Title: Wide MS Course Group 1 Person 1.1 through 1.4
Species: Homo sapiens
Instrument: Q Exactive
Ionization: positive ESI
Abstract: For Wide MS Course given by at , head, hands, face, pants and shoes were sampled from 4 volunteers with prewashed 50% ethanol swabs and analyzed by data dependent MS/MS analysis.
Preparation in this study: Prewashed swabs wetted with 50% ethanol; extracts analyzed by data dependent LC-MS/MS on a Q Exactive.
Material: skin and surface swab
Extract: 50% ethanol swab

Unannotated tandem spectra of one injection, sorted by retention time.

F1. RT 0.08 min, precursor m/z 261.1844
116.0542: 115; 149.0233: 610; 150.9503: 59; 205.1241: 90; 217.1611: 52;
261.1845: 1000

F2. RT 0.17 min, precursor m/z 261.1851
84.0768: 40; 105.0708: 52; 116.0536: 51; 117.0211: 42; 139.9741: 38;
149.0235: 414; 177.0589: 42; 205.1240: 63; 219.1769: 66; 261.1848: 1000

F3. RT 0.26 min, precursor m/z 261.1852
116.0538: 76; 116.8952: 39; 149.0231: 422; 205.1232: 75; 206.1290: 52;
251.1898: 48; 261.1844: 1000

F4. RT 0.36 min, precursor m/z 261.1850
84.0461: 43; 146.1151: 45; 149.0249: 345; 172.2177: 42; 204.0207: 39;
205.1252: 69; 245.1596: 45; 261.1844: 1000

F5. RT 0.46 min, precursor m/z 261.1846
88.0758: 44; 116.0537: 136; 149.0251: 300; 205.1244: 92; 261.1849: 1000

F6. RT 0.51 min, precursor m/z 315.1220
84.0457: 113; 84.0820: 127; 86.0978: 265; 105.0347: 105; 106.0513: 334;
116.0715: 67; 120.0824: 101; 129.1038: 154; 149.0596: 1000; 150.0648: 57;
173.0144: 129; 183.1126: 346; 183.1515: 91; 191.0254: 106

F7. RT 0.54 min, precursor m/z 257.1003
84.0450: 357; 84.0821: 283; 85.0298: 292; 86.0978: 368; 99.0455: 558;
113.0361: 265; 113.9638: 1000; 129.1039: 260; 131.9741: 406; 157.9920: 413;
167.0720: 227; 173.0122: 737; 191.0255: 736; 257.1038: 876

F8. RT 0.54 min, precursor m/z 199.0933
86.0969: 459; 95.0496: 407; 99.0445: 408; 110.0716: 305; 113.9639: 252;
135.0820: 272; 153.1041: 320; 154.0882: 428; 155.0453: 288; 155.0703: 248;
173.0123: 260; 181.0988: 323; 191.0226: 291; 199.0965: 1000

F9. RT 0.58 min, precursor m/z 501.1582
86.0978: 13; 102.0560: 19; 110.0722: 24; 116.0715: 17; 120.0821: 69;
129.1033: 18; 166.0861: 89; 206.0579: 51; 290.0757: 12; 317.0840: 211;
318.0901: 23; 341.0891: 18; 424.7000: 14; 501.1571: 1000

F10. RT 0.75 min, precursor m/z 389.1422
86.0969: 42; 110.0721: 8; 149.0232: 415; 167.0338: 44; 215.0620: 23;
302.1064: 25; 332.1180: 21; 355.1468: 16; 362.1292: 18; 389.1411: 1000

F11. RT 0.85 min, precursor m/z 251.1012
83.0504: 37; 86.0976: 63; 95.0502: 58; 99.0454: 71; 103.0404: 98;
109.0664: 76; 120.0809: 689; 125.0977: 82; 152.0337: 92; 166.0861: 1000;
207.1160: 225; 229.0044: 69; 235.1124: 76; 251.1007: 816

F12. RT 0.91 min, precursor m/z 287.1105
86.0976: 38; 116.0710: 55; 123.0456: 67; 135.0457: 46; 139.0406: 44;
143.1195: 78; 167.0722: 36; 171.0854: 55; 187.0302: 36; 199.0644: 54;
203.0258: 37; 215.0606: 80; 217.0744: 112; 287.1100: 1000

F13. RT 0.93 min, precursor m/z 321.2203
75.0267: 57; 93.0370: 130; 100.0772: 44; 116.0709: 310; 131.1196: 91;
134.0828: 45; 206.0927: 61; 233.0725: 48; 234.1518: 279; 235.1551: 58;
250.1466: 1000; 251.1488: 166; 277.0963: 93; 321.2200: 798

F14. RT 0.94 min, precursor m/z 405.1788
110.0730: 41; 167.0724: 44; 183.1151: 43; 199.0640: 362; 217.0745: 557;
218.0814: 50; 227.0589: 145; 235.0858: 64; 245.0461: 53; 245.0694: 1000;
246.0725: 105; 263.0803: 132; 341.1626: 76; 359.1740: 81

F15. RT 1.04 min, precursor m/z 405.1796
167.0704: 79; 188.0705: 218; 199.0641: 322; 217.0745: 550; 218.0813: 63;
227.0588: 149; 227.0913: 73; 235.0886: 63; 245.0459: 56; 245.0694: 1000;
246.0770: 126; 263.0799: 141; 341.1707: 74; 359.1737: 75

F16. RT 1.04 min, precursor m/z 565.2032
118.0668: 28; 144.0827: 24; 146.0600: 181; 159.0924: 34; 188.0473: 33;
188.0704: 1000; 189.0739: 131; 205.0970: 286; 206.1033: 31

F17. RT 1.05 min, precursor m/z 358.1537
85.0298: 81; 86.0970: 115; 114.0928: 63; 145.0515: 55; 163.0772: 44;
199.0669: 332; 217.0745: 586; 218.0816: 50; 227.0589: 161; 235.0885: 66;
245.0455: 52; 245.0694: 1000; 246.0730: 123; 263.0841: 139

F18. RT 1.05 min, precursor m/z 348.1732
84.0459: 45; 85.0298: 151; 86.0969: 320; 119.0503: 45; 126.0566: 103;
132.1034: 132; 144.0674: 197; 151.0752: 1000; 152.0808: 100; 169.0872: 43;
171.0784: 109; 189.0870: 292; 217.0820: 204; 218.0707: 125

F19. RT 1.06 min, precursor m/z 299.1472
84.0819: 50; 86.0978: 97; 89.0608: 54; 114.0914: 132; 139.0399: 32;
143.1082: 33; 143.1198: 107; 151.0406: 52; 187.0303: 82; 205.0380: 106;
241.1043: 404; 281.1077: 32; 281.1409: 89; 299.1457: 1000

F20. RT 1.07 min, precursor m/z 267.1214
95.0503: 33; 95.0869: 36; 99.0451: 26; 109.0660: 19; 114.0927: 16;
120.0809: 153; 123.0451: 16; 123.0817: 17; 136.0628: 21; 166.0860: 228;
209.0805: 20; 221.1321: 52; 257.0847: 50; 267.1248: 1000

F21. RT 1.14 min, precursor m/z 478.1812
84.0820: 25; 113.0724: 105; 115.0881: 70; 139.0404: 26; 151.0400: 31;
159.0763: 1000; 160.0814: 70; 176.1028: 833; 177.1077: 60; 188.0702: 278;
205.1002: 94; 259.0523: 29; 277.0630: 28; 303.0905: 96

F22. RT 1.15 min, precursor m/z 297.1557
103.0394: 22; 114.0913: 40; 136.0619: 29; 177.0885: 1000; 178.0918: 114;
237.1208: 179; 238.1240: 37; 253.1279: 40; 281.1350: 23

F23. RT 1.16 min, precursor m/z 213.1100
84.9602: 193; 95.0498: 271; 95.0870: 191; 97.0653: 203; 99.0444: 258;
107.0860: 206; 109.0651: 261; 111.0808: 193; 125.0614: 290; 151.0389: 270;
151.0758: 220; 153.0911: 304; 167.0701: 242; 213.1098: 1000

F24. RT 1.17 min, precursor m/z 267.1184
95.0869: 357; 99.0454: 421; 99.0816: 189; 109.0663: 518; 120.0809: 705;
123.0453: 203; 123.0821: 377; 136.0632: 203; 145.1022: 188; 162.0928: 183;
166.0859: 1000; 193.0199: 358; 209.0822: 538; 211.0297: 197

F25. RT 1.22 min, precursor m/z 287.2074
86.0977: 141; 114.1037: 117; 123.0456: 158; 130.0989: 137; 135.0456: 180;
139.0405: 127; 182.1539: 379; 184.1698: 259; 189.1291: 117; 212.0737: 168;
230.0845: 228; 270.1843: 117; 271.1185: 233; 287.2070: 1000

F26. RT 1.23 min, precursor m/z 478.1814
113.0725: 128; 115.0881: 54; 123.0451: 43; 151.0407: 52; 159.0763: 1000;
160.0818: 51; 176.1028: 692; 177.1078: 28; 303.0859: 138; 304.0929: 21

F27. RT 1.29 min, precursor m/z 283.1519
89.0611: 107; 95.0504: 22; 95.0863: 11; 99.0455: 31; 110.0722: 11;
133.0858: 102; 165.0924: 13; 215.0616: 11; 225.1138: 38; 239.0617: 13;
239.1488: 157; 265.1075: 11; 265.1470: 36; 283.1560: 1000

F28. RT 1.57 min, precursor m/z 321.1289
86.0611: 105; 87.0454: 108; 99.0455: 314; 109.0662: 101; 111.0815: 116;
123.0816: 117; 125.0609: 98; 139.0405: 117; 165.0928: 100; 183.1037: 122;
241.1462: 126; 257.0724: 189; 280.1802: 257; 303.1410: 1000

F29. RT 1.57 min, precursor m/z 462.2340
86.0978: 66; 135.0822: 82; 161.0979: 70; 165.0932: 61; 175.0778: 115;
175.1144: 55; 187.1110: 95; 201.1273: 82; 203.1062: 130; 217.1225: 98;
229.1214: 89; 247.1324: 343; 265.1430: 1000; 266.1458: 176

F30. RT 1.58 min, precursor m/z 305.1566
305.1240: 51; 305.1565: 1000; 305.2246: 261

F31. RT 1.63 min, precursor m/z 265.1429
95.0496: 452; 109.0663: 446; 119.0857: 621; 121.0649: 433; 135.0804: 932;
159.1169: 469; 161.0960: 540; 165.0909: 512; 175.0752: 1000; 175.1140: 515;
187.1116: 676; 201.1272: 478; 203.1064: 680; 247.1326: 680

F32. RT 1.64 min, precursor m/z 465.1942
137.0608: 7; 139.0404: 13; 155.0722: 9; 317.1202: 61; 318.1281: 11;
465.1937: 1000

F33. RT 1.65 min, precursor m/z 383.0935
85.0296: 35; 110.0723: 29; 136.0769: 61; 138.0566: 26; 139.0405: 39;
167.0475: 32; 171.1033: 61; 173.0934: 28; 187.1355: 24; 204.0675: 87;
215.0334: 29; 233.0452: 37; 252.1379: 63; 383.0937: 1000

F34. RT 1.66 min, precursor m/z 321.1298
86.0977: 359; 87.0453: 174; 95.0503: 321; 99.0454: 330; 116.0716: 185;
139.0407: 540; 143.0959: 336; 223.1360: 373; 241.1474: 344; 262.1360: 220;
265.1077: 196; 280.1803: 546; 303.1411: 1000; 305.1425: 409

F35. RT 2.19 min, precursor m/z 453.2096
85.0298: 21; 86.0977: 18; 95.0504: 16; 123.0455: 25; 139.0410: 17;
151.0407: 9; 167.0723: 19; 181.0517: 25; 184.0758: 24; 273.0804: 23;
394.2124: 28; 412.2621: 19; 435.2280: 8; 453.2090: 1000

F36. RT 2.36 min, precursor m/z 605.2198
86.0977: 7; 167.0724: 7; 181.0520: 6; 189.0551: 8; 249.1120: 14;
397.1255: 23; 445.1811: 17; 590.1938: 11; 605.2198: 1000

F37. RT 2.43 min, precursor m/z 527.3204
81.0340: 21; 109.0286: 19; 151.0389: 341; 152.0421: 24; 153.0548: 20;
169.0493: 64; 181.0494: 402; 182.0527: 44; 185.0806: 51; 199.0600: 23;
295.0811: 51; 313.0919: 28; 325.0919: 21; 527.3203: 1000

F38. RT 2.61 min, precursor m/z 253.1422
93.0703: 152; 95.0495: 175; 95.0859: 144; 107.0857: 183; 109.0650: 264;
111.0807: 140; 123.0804: 154; 127.0753: 185; 135.0804: 232; 175.1116: 234;
209.1202: 160; 217.1221: 199; 235.1366: 197; 253.1407: 1000

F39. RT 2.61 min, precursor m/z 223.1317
95.0495: 277; 99.0444: 658; 107.0858: 291; 109.0650: 295; 121.1012: 270;
123.0805: 422; 125.0961: 233; 137.0960: 306; 149.0959: 342; 163.1115: 248;
167.1065: 300; 205.1222: 242; 207.1376: 599; 223.1306: 1000

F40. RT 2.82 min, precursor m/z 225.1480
93.0702: 219; 99.0444: 494; 107.0858: 269; 109.1014: 414; 121.1012: 251;
123.0805: 342; 125.0961: 246; 137.0960: 347; 149.0959: 392; 151.1116: 256;
167.1064: 364; 207.1378: 1000; 209.1535: 223; 225.1463: 621

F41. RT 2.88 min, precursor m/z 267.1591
93.0703: 286; 97.0652: 287; 99.0444: 630; 107.0858: 286; 121.1013: 291;
123.0805: 420; 125.0598: 618; 149.0960: 290; 191.1064: 392; 209.1169: 1000;
231.1376: 384; 233.1533: 342; 249.1521: 573; 267.1618: 625

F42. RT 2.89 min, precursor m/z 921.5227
921.5229: 1000

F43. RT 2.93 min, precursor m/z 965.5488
181.0519: 5; 965.5491: 1000

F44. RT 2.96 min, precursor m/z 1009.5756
1009.5746: 1000

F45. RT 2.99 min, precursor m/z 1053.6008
1053.6008: 1000

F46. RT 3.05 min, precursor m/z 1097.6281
1097.6270: 1000

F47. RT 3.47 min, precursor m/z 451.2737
81.0704: 54; 99.0444: 72; 107.0858: 55; 109.0649: 66; 111.0807: 58;
123.0805: 70; 125.0961: 101; 137.0595: 76; 213.1114: 55; 227.1274: 68;
245.1373: 69; 393.2246: 54; 433.2589: 56; 451.2693: 1000

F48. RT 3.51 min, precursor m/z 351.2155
93.0703: 85; 95.0859: 63; 99.0444: 103; 107.0859: 72; 109.0651: 84;
123.0806: 85; 125.0960: 69; 149.0961: 74; 165.0910: 67; 183.1015: 88;
209.1168: 63; 293.1745: 102; 333.2042: 78; 351.2139: 1000

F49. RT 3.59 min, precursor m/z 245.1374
79.0547: 103; 81.0704: 129; 83.0860: 228; 93.0703: 119; 97.1016: 717;
107.0858: 245; 109.1027: 141; 124.0870: 299; 125.0962: 1000; 135.0805: 113;
171.1037: 156; 187.1479: 123; 189.1120: 815; 227.1308: 126

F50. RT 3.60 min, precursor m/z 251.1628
85.0653: 125; 93.0703: 271; 99.0444: 83; 105.0701: 87; 107.0858: 85;
109.0650: 88; 123.0805: 148; 125.0961: 146; 133.1011: 250; 151.1116: 167;
169.1221: 150; 175.1116: 117; 233.1529: 113; 251.1618: 1000

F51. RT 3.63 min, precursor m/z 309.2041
93.0703: 431; 99.0444: 1000; 107.0858: 537; 109.0650: 484; 109.1014: 437;
121.1013: 443; 123.0806: 492; 125.0961: 505; 127.1118: 813; 201.1481: 439;
205.1222: 752; 209.1533: 416; 223.1325: 479; 291.1946: 878

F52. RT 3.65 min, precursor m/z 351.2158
93.0702: 229; 95.0859: 241; 99.0444: 403; 101.0600: 323; 107.0858: 257;
109.0650: 215; 123.0805: 244; 125.0961: 317; 149.0960: 227; 183.1014: 308;
209.1167: 250; 293.1736: 257; 333.2051: 358; 351.2198: 1000

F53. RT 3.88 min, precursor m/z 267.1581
81.0704: 151; 93.0703: 148; 95.0860: 146; 99.0444: 146; 107.0858: 150;
109.0650: 114; 119.0855: 99; 121.1013: 118; 123.0805: 110; 147.1168: 105;
209.1173: 196; 231.1380: 109; 249.1483: 152; 267.1565: 1000

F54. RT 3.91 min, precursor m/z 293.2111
81.0704: 844; 93.0712: 801; 95.0859: 965; 99.0444: 872; 105.0701: 695;
107.0858: 1000; 119.0870: 751; 123.0806: 865; 125.0961: 793; 127.1117: 770;
133.1011: 731; 151.1115: 808; 275.2049: 792; 293.2153: 986

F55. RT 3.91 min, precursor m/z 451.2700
81.0704: 97; 93.0702: 88; 95.0861: 106; 99.0445: 123; 107.0858: 95;
109.0650: 92; 109.1014: 102; 123.0805: 86; 125.0961: 165; 137.0596: 125;
165.0906: 88; 419.2407: 101; 433.2577: 102; 451.2680: 1000

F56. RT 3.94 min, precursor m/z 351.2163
81.0704: 198; 93.0713: 211; 95.0859: 233; 99.0443: 227; 107.0858: 192;
109.0663: 156; 119.0856: 178; 121.1012: 150; 123.0806: 187; 125.0961: 174;
133.1013: 148; 163.1116: 143; 209.1170: 154; 351.2200: 1000

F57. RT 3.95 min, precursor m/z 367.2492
81.0704: 655; 93.0712: 813; 95.0859: 772; 99.0444: 815; 107.0858: 876;
109.0662: 507; 109.1014: 613; 121.1013: 584; 123.0806: 522; 125.0961: 676;
133.1011: 604; 149.0960: 568; 275.2002: 1000; 367.2519: 515

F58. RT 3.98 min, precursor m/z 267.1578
81.0704: 343; 93.0703: 371; 95.0859: 331; 99.0445: 423; 99.0819: 281;
107.0858: 371; 109.0650: 275; 121.1027: 299; 123.0806: 319; 135.1185: 349;
209.1174: 459; 231.1376: 269; 249.1480: 372; 267.1616: 1000

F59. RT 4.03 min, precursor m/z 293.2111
81.0704: 611; 93.0703: 774; 95.0859: 943; 99.0445: 656; 99.0808: 679;
107.0858: 1000; 109.0649: 568; 109.1027: 564; 119.0856: 648; 121.1027: 602;
123.0805: 728; 147.1169: 561; 149.0960: 693; 293.2152: 685

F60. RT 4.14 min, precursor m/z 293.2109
81.0704: 456; 93.0703: 459; 95.0495: 759; 95.0859: 522; 99.0808: 415;
107.0858: 630; 109.1014: 443; 123.0805: 454; 125.0961: 394; 127.1117: 474;
133.1010: 407; 149.0960: 423; 151.1116: 1000; 275.2048: 510
